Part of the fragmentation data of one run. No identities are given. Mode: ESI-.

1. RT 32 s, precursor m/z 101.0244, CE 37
84.9513:100

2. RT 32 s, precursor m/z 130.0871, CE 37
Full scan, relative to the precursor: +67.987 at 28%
120.9997:100

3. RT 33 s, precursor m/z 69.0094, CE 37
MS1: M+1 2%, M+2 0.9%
56.5381:17 62.5776:17 69.0094:100

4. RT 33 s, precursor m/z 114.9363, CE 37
50.2505:4 64.4194:3 69.4803:4 91.7120:4 95.3814:5 99.8822:3 103.3159:4 114.9364:100

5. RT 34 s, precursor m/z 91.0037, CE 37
60.1836:17 60.7804:22 61.9902:19 62.8159:19 71.2170:100 82.0760:18

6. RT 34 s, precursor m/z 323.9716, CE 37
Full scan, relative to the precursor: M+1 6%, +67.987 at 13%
59.8998:2 100.2296:2 126.9051:100 132.5794:2 210.5833:2 251.9508:11

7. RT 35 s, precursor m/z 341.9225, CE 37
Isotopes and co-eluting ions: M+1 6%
62.0832:3 62.1977:2 66.8109:2 85.5708:3 126.9052:100

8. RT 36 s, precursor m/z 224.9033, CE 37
60.7927:2 124.5922:2 126.9050:100 135.0105:2 209.1375:2

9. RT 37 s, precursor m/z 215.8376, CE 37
57.4169:2 71.3320:14 94.8366:2 117.3044:2 123.0078:2 126.9051:52 133.7276:2 200.7256:2 215.8379:100

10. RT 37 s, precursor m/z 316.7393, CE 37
74.0498:2 126.9050:22 152.0289:2 184.1991:2 247.0742:2 316.7400:100

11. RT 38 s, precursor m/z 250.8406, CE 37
95.6235:3 100.9463:100 120.5223:3 126.9050:14 138.3139:3 145.4931:3 189.3146:3 250.8411:7

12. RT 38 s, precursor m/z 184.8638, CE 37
80.0203:3 126.9051:100 130.0637:4 184.8639:48

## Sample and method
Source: Mus musculus
Mass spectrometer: Thermo Q Exactive Plus Orbitrap
Treatment: 5 mM glutamine resupply after glutamine-free medium
Time: 60 min after glutamine
Material: primary hepatocytes
Genotype: wild type
This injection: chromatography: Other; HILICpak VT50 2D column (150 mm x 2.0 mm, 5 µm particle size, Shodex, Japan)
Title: GLS2KO vs WT mouse hepatocytes
Repository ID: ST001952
